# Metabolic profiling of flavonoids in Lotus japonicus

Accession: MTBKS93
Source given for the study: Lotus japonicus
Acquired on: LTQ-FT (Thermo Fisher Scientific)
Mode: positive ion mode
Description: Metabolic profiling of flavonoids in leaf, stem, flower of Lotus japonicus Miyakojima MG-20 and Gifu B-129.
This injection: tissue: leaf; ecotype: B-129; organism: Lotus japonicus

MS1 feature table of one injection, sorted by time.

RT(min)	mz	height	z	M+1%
23.85	235.180	2.5e4	-	-
23.85	1193.268	1.8e4	-	-
23.85	378.030	1.5e4	-	-
23.91	636.996	2.9e4	-	-
23.91	763.589	2.8e4	-	-
23.91	932.107	2.7e4	-	-
23.91	719.358	2.7e4	-	-
23.91	296.656	2.0e4	-	-
23.91	296.737	1.7e4	-	-
23.91	1157.978	1.6e4	-	-
23.91	913.950	1.5e4	-	-
23.91	296.904	9.2e3	-	-
23.94	355.982	2.9e4	-	-
23.94	355.881	2.8e4	-	-
23.94	763.790	2.5e4	-	-
23.94	444.981	2.4e4	-	-
23.94	889.181	2.4e4	1	84
23.94	898.945	2.3e4	2	95
23.94	508.980	2.3e4	-	-
23.94	714.968	2.1e4	-	-
23.94	636.493	2.1e4	-	-
23.94	637.730	2.0e4	-	-
23.94	444.851	1.8e4	-	-
23.94	296.652	1.8e4	-	-
23.94	711.939	1.7e4	-	-
23.94	444.725	1.6e4	-	-
23.94	796.911	1.6e4	-	-
23.94	595.974	1.5e4	-	-
23.94	266.230	1.3e4	-	-
23.94	296.820	1.2e4	-	-
23.94	356.182	1.2e4	-	-
23.94	1185.561	1.1e4	-	-
23.94	1186.229	1.0e4	-	-
23.94	296.488	1.0e4	-	-
23.94	237.192	5.4e3	-	-
23.94	367.238	4.3e3	-	-
23.98	764.192	2.9e4	-	-
23.98	899.196	2.4e4	-	-
23.98	776.924	2.3e4	-	-
23.98	715.168	2.3e4	-	-
23.98	1164.883	2.2e4	-	-
23.98	719.558	2.2e4	-	-
23.98	1165.133	2.0e4	-	-
23.98	637.931	1.9e4	-	-
23.98	296.571	1.9e4	3	31
23.98	296.740	1.9e4	-	-
23.98	637.529	1.9e4	-	-
23.98	508.837	1.9e4	-	-
23.98	731.563	1.8e4	-	-
23.98	444.605	1.8e4	2	65
23.98	715.369	1.6e4	-	-
23.98	296.822	1.5e4	-	-
23.98	711.740	1.2e4	-	-
23.98	444.976	1.1e4	-	-
23.98	224.186	1.1e4	-	-
23.98	296.567	9.9e3	-	-
23.98	237.255	9.8e3	-	-
23.98	444.600	8.5e3	-	-
23.98	296.485	6.3e3	-	-
23.98	386.161	5.2e3	-	-
24.02	294.264	2.4e4	-	-
24.02	355.784	2.4e4	2	37
24.02	356.186	2.2e4	-	-
24.02	777.091	2.0e4	-	-
24.02	279.155	1.8e4	-	-
24.02	356.082	1.8e4	-	-
24.02	237.258	1.5e4	-	-
24.02	1158.482	1.5e4	-	-
24.02	237.325	1.4e4	-	-
24.02	237.324	1.4e4	-	-
24.02	722.552	1.3e4	-	-
24.02	895.204	1.3e4	-	-
24.02	300.202	1.3e4	-	-
24.02	237.257	1.3e4	-	-
24.02	763.389	1.2e4	-	-
24.02	592.806	1.2e4	-	-
24.02	250.209	1.2e4	-	-
24.02	267.236	9.1e3	-	-
24.02	569.834	6.0e3	-	-
24.02	1101.756	5.0e3	-	-
24.06	719.758	1.8e4	-	-
24.06	796.659	1.4e4	-	-
24.06	405.459	1.2e4	-	-
24.06	551.344	7.9e3	-	-
24.06	237.190	6.3e3	-	-
24.06	728.288	6.1e3	-	-
24.10	991.189	2.6e4	-	-
24.10	773.214	2.0e4	-	-
24.10	1092.460	1.3e4	-	-
24.10	305.157	1.3e4	-	-
24.10	1124.742	8.9e3	-	-
24.10	569.818	4.7e3	-	-
24.14	406.164	2.8e4	-	-
24.14	743.392	2.6e4	2	117
24.14	260.113	2.3e4	-	-
24.14	281.170	7.9e3	-	-
24.18	280.920	8.3e3	-	-
24.24	235.181	2.7e4	-	-
24.24	391.285	1.2e4	-	-
24.24	540.947	1.2e4	-	-
24.24	284.110	1.1e4	-	-
24.24	317.662	8.3e3	-	-
24.28	396.830	2.1e4	-	-
24.28	304.641	2.1e4	-	-
24.28	317.363	1.8e4	-	-
24.28	803.145	1.4e4	-	-
24.28	264.637	1.3e4	-	-
24.28	802.893	1.3e4	-	-
24.28	264.553	1.1e4	-	-
24.28	405.461	1.1e4	-	-
24.28	317.561	1.1e4	-	-
24.28	317.360	9.9e3	-	-
24.28	264.634	8.7e3	-	-
24.28	264.551	7.3e3	-	-
24.28	396.573	7.0e3	-	-
24.28	634.903	6.4e3	-	-
24.28	559.856	6.0e3	-	-
24.28	270.140	4.0e3	-	-
24.32	317.564	2.7e4	-	-
24.32	396.704	2.5e4	-	-
24.32	855.465	2.1e4	-	-
24.32	687.149	1.6e4	-	-
24.32	1121.734	1.5e4	-	-
24.32	684.767	1.4e4	-	-
24.32	684.628	1.2e4	3	103
24.32	396.954	1.2e4	-	-
24.32	374.897	1.2e4	3	50
24.32	396.700	1.1e4	-	-
24.32	282.095	9.9e3	-	-
24.32	264.719	5.2e3	-	-
24.32	562.359	4.9e3	-	-
24.32	822.409	4.8e3	-	-
24.36	855.264	1.7e4	-	-
24.36	317.664	1.5e4	-	-
24.36	317.461	1.3e4	-	-
24.36	277.139	1.2e4	-	-
24.36	529.598	1.2e4	-	-
24.36	684.566	1.1e4	-	-
24.36	405.204	9.4e3	2	53
24.36	267.236	8.5e3	-	-
24.36	317.765	6.7e3	-	-
24.36	806.635	6.6e3	-	-
24.36	635.104	6.4e3	-	-
24.40	1101.628	7.9e3	-	-
24.44	377.042	2.2e4	-	-
24.44	551.855	1.4e4	-	-
24.44	562.849	1.4e4	2	48
24.44	250.209	1.1e4	-	-
24.44	386.608	6.0e3	-	-
24.50	640.615	1.3e4	-	-
24.55	207.159	9.0e3	-	-
24.55	1123.786	3.8e3	1	103
24.61	260.113	1.6e4	-	-
24.61	271.185	9.3e3	-	-
24.68	378.031	1.7e4	-	-
24.68	252.217	5.8e3	-	-
24.68	551.847	5.0e3	-	-
24.74	235.181	2.5e4	-	-
24.74	224.186	1.2e4	-	-
24.74	609.259	7.4e3	-	-
24.74	1120.687	7.0e3	-	-
24.74	1123.537	6.1e3	-	-
24.74	367.569	3.6e3	-	-
24.74	810.377	3.0e3	-	-
24.80	279.155	1.5e4	-	-
24.87	306.074	1.4e4	-	-
24.87	821.406	1.4e4	-	-
24.87	250.209	1.1e4	-	-
24.95	304.641	2.2e4	-	-
24.95	294.264	2.0e4	-	-
24.95	762.653	1.6e4	-	-
24.95	562.836	1.3e4	-	-
24.95	280.920	9.0e3	-	-
24.99	235.180	3.0e4	-	-
24.99	765.653	2.1e4	-	-
24.99	267.236	8.2e3	-	-
24.99	1123.797	5.4e3	-	-
24.99	1122.737	4.6e3	-	-
25.06	674.290	9.4e3	-	-
25.06	551.337	6.2e3	-	-
25.12	570.312	2.7e4	-	-
25.12	1123.743	8.5e3	-	-
25.12	718.305	6.1e3	-	-
25.12	816.986	5.8e3	-	-
25.12	375.229	5.3e3	-	-
25.12	367.237	5.2e3	-	-
25.12	1118.647	5.1e3	-	-
25.19	1104.666	3.8e3	-	-
25.25	294.264	2.1e4	-	-
25.25	405.461	1.2e4	-	-
25.25	367.233	7.0e3	-	-
25.25	814.988	6.5e3	-	-
25.34	559.864	1.1e4	-	-
25.34	674.625	1.1e4	-	-
25.34	367.229	8.1e3	-	-
25.40	224.186	8.9e3	-	-
25.40	610.184	2.9e3	-	-
25.46	1148.761	9.3e3	-	-
25.46	552.354	8.1e3	-	-
25.46	270.136	3.0e3	-	-
25.50	376.033	1.8e4	-	-
25.50	272.191	8.2e3	-	-
25.50	280.923	4.3e3	-	-
25.57	1105.707	5.7e3	-	-
25.57	569.818	5.0e3	-	-
25.63	550.842	1.6e4	-	-
25.63	821.908	1.4e4	-	-
25.63	207.159	9.4e3	-	-
25.63	569.827	8.3e3	-	-
25.63	1087.681	5.9e3	-	-
25.63	810.878	4.0e3	-	-
25.71	476.177	2.3e4	-	-
25.71	1147.714	4.7e3	-	-
25.76	294.264	2.1e4	-	-
25.76	411.199	1.5e4	-	-
25.76	281.166	3.2e3	-	-
25.82	235.180	2.7e4	-	-
25.82	304.641	2.2e4	2	43
25.82	405.208	1.6e4	2	36
25.82	818.413	1.4e4	-	-
25.82	459.150	1.0e4	-	-
25.82	811.396	9.3e3	-	-
25.89	344.228	2.5e4	-	-
25.89	405.459	1.0e4	-	-
25.89	381.036	9.4e3	-	-
25.89	309.998	6.6e3	-	-
25.89	560.366	5.7e3	-	-
25.89	270.141	3.8e3	-	-
25.95	565.249	1.0e4	-	-
25.95	1140.612	9.4e3	-	-
26.01	229.141	5.9e3	-	-
26.01	616.145	4.9e3	-	-
26.01	1101.756	3.7e3	-	-
26.08	249.204	1.4e4	-	-
26.08	379.033	4.3e3	-	-
26.14	304.641	2.2e4	2	37
26.14	224.186	1.2e4	-	-
26.14	349.183	1.1e4	-	-
26.14	480.201	9.1e3	-	-
26.14	818.915	7.1e3	-	-
26.14	563.335	4.3e3	-	-
26.20	570.326	2.4e4	2	63
26.20	1102.630	6.1e3	-	-
26.29	1119.684	1.4e4	-	-
26.29	207.159	8.6e3	-	-
26.29	1146.709	5.1e3	-	-
26.33	294.264	2.0e4	-	-
26.33	380.028	6.7e3	-	-
26.33	1103.213	4.1e3	-	-
26.40	559.856	6.1e3	-	-
26.40	270.142	5.1e3	-	-
26.40	1123.780	4.8e3	-	-
26.40	367.564	4.6e3	-	-
26.40	270.139	4.2e3	-	-
26.40	235.185	3.3e3	-	-
26.46	429.210	1.8e4	-	-
26.46	374.900	1.1e4	-	-
26.52	281.171	6.3e3	-	-
26.59	405.209	1.4e4	-	-
26.59	880.249	1.1e4	-	-
26.59	270.137	3.2e3	-	-
26.65	294.264	2.4e4	-	-
26.65	481.132	2.3e4	-	-
26.65	476.169	8.7e3	-	-
26.65	812.422	7.7e3	-	-
26.65	563.344	6.1e3	-	-
26.65	236.184	5.7e3	-	-
26.65	287.162	5.2e3	-	-
26.65	1118.644	5.0e3	-	-
26.73	224.186	9.3e3	-	-
26.78	367.239	4.0e3	-	-
26.84	828.256	2.5e4	1	39
26.84	814.989	4.6e3	-	-
26.84	609.300	3.7e3	-	-
26.84	374.903	3.1e3	3	100
26.90	584.292	2.5e4	-	-
26.90	612.820	1.6e4	-	-
26.90	434.202	1.5e4	-	-
26.98	1152.348	1.1e4	-	-
26.98	559.354	7.4e3	-	-
26.98	224.735	3.2e3	-	-
27.04	260.113	1.1e4	-	-
27.04	1253.533	9.3e3	-	-
27.04	1102.629	3.3e3	-	-
27.09	822.931	1.3e4	-	-
27.09	267.236	8.4e3	-	-
27.09	561.858	7.7e3	-	-
27.09	249.202	3.4e3	-	-
27.15	658.145	3.1e4	-	-
27.15	822.681	3.0e4	-	-
27.15	741.205	1.8e4	-	-
27.15	370.613	1.3e4	-	-
27.15	372.906	3.3e3	-	-
27.23	378.031	2.0e4	-	-
27.23	224.186	1.1e4	-	-
27.23	337.103	6.5e3	-	-
27.23	611.275	5.2e3	-	-
27.23	375.226	4.4e3	-	-
27.23	1123.800	4.0e3	-	-
27.28	235.181	2.6e4	-	-
27.34	711.177	2.5e4	-	-
27.34	250.209	1.1e4	-	-
27.34	260.112	1.1e4	-	-
27.34	381.036	8.0e3	-	-
27.41	425.178	3.1e4	-	-
27.41	216.567	5.8e3	-	-
27.41	207.159	5.7e3	-	-
27.41	562.361	4.0e3	-	-
27.45	349.090	2.9e4	-	-
27.45	345.138	1.5e4	-	-
27.45	305.144	6.4e3	-	-
27.45	1123.550	4.0e3	-	-
27.45	216.565	3.7e3	-	-
27.45	561.863	3.3e3	-	-
27.52	619.164	2.2e4	-	-
27.52	375.232	5.6e3	-	-
27.58	367.569	5.9e3	-	-
27.66	513.785	2.4e4	-	-
27.66	662.224	1.8e4	-	-
27.66	540.613	1.5e4	-	-
27.66	763.353	9.5e3	-	-
27.66	252.217	5.3e3	-	-
27.66	1124.785	4.1e3	-	-
27.71	381.133	2.7e4	-	-
27.71	224.186	1.1e4	-	-
27.71	573.229	1.1e4	-	-
27.71	267.236	8.7e3	-	-
27.77	506.187	2.4e4	-	-
27.77	795.196	2.2e4	-	-
27.77	941.255	1.8e4	-	-
27.77	386.088	1.5e4	-	-
27.77	703.884	1.4e4	-	-
27.77	367.230	8.1e3	-	-
27.77	207.159	7.2e3	-	-
27.77	281.167	4.0e3	-	-
27.83	562.835	1.1e4	-	-
27.90	481.132	1.9e4	-	-
27.96	264.144	2.1e4	-	-
27.96	569.827	6.5e3	-	-
27.96	1123.780	5.6e3	-	-
28.05	1101.628	5.6e3	-	-
28.09	559.363	1.6e4	-	-
28.09	305.143	8.8e3	-	-
28.09	272.191	8.2e3	-	-
28.09	559.871	5.3e3	-	-
28.15	235.180	2.7e4	-	-
28.15	1147.759	2.1e4	-	-
28.15	294.264	2.1e4	-	-
28.15	1118.682	2.0e4	-	-
28.15	389.212	7.2e3	-	-
28.15	224.735	3.9e3	-	-
28.22	1126.644	7.1e3	-	-
28.22	367.570	3.9e3	-	-
28.29	552.354	6.4e3	-	-
28.29	1087.682	2.9e3	-	-
28.35	375.234	5.4e3	-	-
28.40	567.468	1.9e4	-	-
28.40	1135.016	1.9e4	-	-
28.40	1165.586	1.5e4	2	139
28.40	1301.918	1.5e4	-	-
28.40	567.334	1.5e4	-	-
28.40	550.842	1.3e4	-	-
28.40	567.092	1.3e4	-	-
28.40	567.396	1.0e4	-	-
28.40	567.146	9.7e3	-	-
28.40	818.915	9.0e3	-	-
28.40	1123.757	8.0e3	-	-
28.40	280.922	7.3e3	-	-
28.40	378.144	6.0e3	-	-
28.45	648.320	3.0e4	-	-
28.45	567.343	2.9e4	-	-
28.45	1301.488	2.2e4	-	-
28.45	1165.709	2.0e4	-	-
28.45	1167.070	1.9e4	-	-
28.45	648.463	1.8e4	-	-
28.45	224.186	1.3e4	-	-
28.45	1331.809	1.3e4	-	-
28.45	648.237	1.3e4	-	-
28.45	648.308	9.6e3	-	-
28.45	378.183	6.6e3	-	-
28.45	1125.605	5.8e3	-	-
28.49	1134.265	3.0e4	2	122
28.49	567.280	2.9e4	-	-
28.49	648.177	2.5e4	-	-
28.49	648.392	2.4e4	-	-
28.49	648.105	1.7e4	2	54
28.49	1139.801	1.5e4	-	-
28.49	567.208	1.2e4	-	-
28.49	648.166	9.9e3	-	-
28.49	378.225	7.5e3	-	-
28.49	471.635	7.1e3	-	-
28.49	1139.554	6.2e3	-	-
28.49	562.362	4.8e3	-	-
28.53	648.249	2.9e4	-	-
28.53	567.217	2.9e4	-	-
28.53	567.405	2.6e4	-	-
28.53	567.155	2.1e4	-	-
28.53	1301.629	2.1e4	-	-
28.53	1296.150	1.8e4	1	52
28.53	1297.010	1.6e4	3	316
